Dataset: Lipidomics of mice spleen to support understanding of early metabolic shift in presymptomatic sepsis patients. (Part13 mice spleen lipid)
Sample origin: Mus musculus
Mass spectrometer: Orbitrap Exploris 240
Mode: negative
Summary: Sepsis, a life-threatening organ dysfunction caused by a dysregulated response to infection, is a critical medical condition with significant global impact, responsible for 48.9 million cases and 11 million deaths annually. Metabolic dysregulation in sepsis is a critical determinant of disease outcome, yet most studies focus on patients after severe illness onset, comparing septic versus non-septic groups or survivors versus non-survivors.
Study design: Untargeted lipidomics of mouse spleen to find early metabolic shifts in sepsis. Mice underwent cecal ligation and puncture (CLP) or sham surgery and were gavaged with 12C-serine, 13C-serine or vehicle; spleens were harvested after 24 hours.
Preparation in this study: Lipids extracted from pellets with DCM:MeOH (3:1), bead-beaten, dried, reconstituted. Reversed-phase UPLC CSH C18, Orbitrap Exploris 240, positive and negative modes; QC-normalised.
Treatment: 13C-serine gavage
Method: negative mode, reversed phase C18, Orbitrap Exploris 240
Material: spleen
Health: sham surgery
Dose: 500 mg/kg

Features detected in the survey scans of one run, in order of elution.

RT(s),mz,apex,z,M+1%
32,259.816,2.3e5,-,-
32,341.913,1.9e5,-,-
32,339.916,1.8e5,-,-
33,255.822,6.8e5,-,-
33,257.819,6.5e5,-,-
33,209.834,6.0e5,-,-
33,219.892,2.1e5,-,-
33,221.889,1.8e5,-,-
33,242.898,8.9e5,-,-
33,228.846,8.6e5,-,-
33,230.843,6.5e5,-,-
33,244.895,5.5e5,-,-
33,341.109,3.3e5,-,-
33,278.828,2.2e5,-,-
34,280.952,2.3e5,-,-
36,435.957,1.9e5,-,-
37,282.989,3.8e5,-,-
37,221.025,3.6e5,-,-
38,328.995,1.4e6,1,12
38,291.886,2.4e5,-,-
38,293.882,1.8e5,-,-
38,301.914,1.7e5,-,-
38,251.966,1.6e5,-,-
38,339.955,6.8e5,1,23
38,342.992,4.8e5,1,22
38,479.029,2.2e5,-,-
38,241.039,2.1e5,-,-
38,255.945,1.7e5,-,-
38,373.935,1.6e5,-,-
38,497.954,1.6e5,-,-
38,352.933,1.5e5,-,-
39,375.932,1.2e6,1,18
39,535.996,1.0e6,1,43
39,309.963,9.2e5,1,17
39,289.906,8.7e5,1,15
39,384.000,7.7e5,1,32
39,459.998,7.6e5,1,30
39,225.008,5.4e5,-,-
39,224.027,4.9e5,-,-
39,385.961,4.8e5,1,31
39,228.960,4.4e5,-,-
39,225.025,4.0e5,-,-
39,242.176,3.2e5,-,-
39,230.958,2.9e5,-,-
39,325.017,2.1e5,-,-
39,219.060,2.0e5,-,-
39,355.009,2.0e5,-,-
39,355.047,1.9e5,-,-
39,507.043,1.8e5,-,-
39,349.916,1.8e5,-,-
39,431.045,1.8e5,-,-
39,297.939,1.6e5,-,-
39,387.000,1.6e5,-,-
39,327.015,1.6e5,-,-
40,365.903,7.4e5,1,21
40,301.931,7.1e5,1,14
40,282.009,7.0e5,-,-
40,283.006,5.4e5,1,11
40,319.080,3.5e5,-,-
40,253.015,2.0e5,-,-
40,254.937,1.9e5,-,-
40,610.015,2.6e5,1,45
42,219.845,4.0e5,-,-
42,441.919,2.7e5,-,-
42,205.840,2.5e5,-,-
42,490.993,1.6e5,-,-
42,426.952,1.6e5,-,-
43,300.963,8.3e5,-,-
43,302.961,6.4e5,-,-
43,684.034,3.8e5,-,-
43,439.922,3.6e5,-,-
43,267.002,1.8e5,-,-
44,323.969,4.2e5,-,-
44,325.968,2.6e5,-,-
44,433.006,2.4e5,-,-
44,304.958,1.9e5,-,-
44,299.043,1.1e6,1,14
44,410.221,8.0e5,-,-
44,488.237,6.1e5,-,-
44,209.155,5.1e5,-,-
44,373.045,5.0e5,1,33
44,253.144,4.3e5,-,-
44,351.034,3.8e5,-,-
44,317.037,3.7e5,-,-
44,548.091,2.7e5,-,-
44,353.031,2.3e5,-,-
44,353.013,1.8e5,-,-
45,538.061,1.2e6,1,24
45,297.107,1.1e6,1,22
45,574.038,1.1e6,1,31
45,315.058,8.8e5,1,22
45,203.087,5.7e5,-,-
45,339.074,4.9e5,-,-
45,487.113,4.3e5,-,-
45,421.226,4.1e5,-,-
45,493.242,3.8e5,1,32
45,339.200,3.7e5,-,-
45,529.166,3.7e5,-,-
45,578.033,3.3e5,-,-
45,677.222,2.6e5,-,-
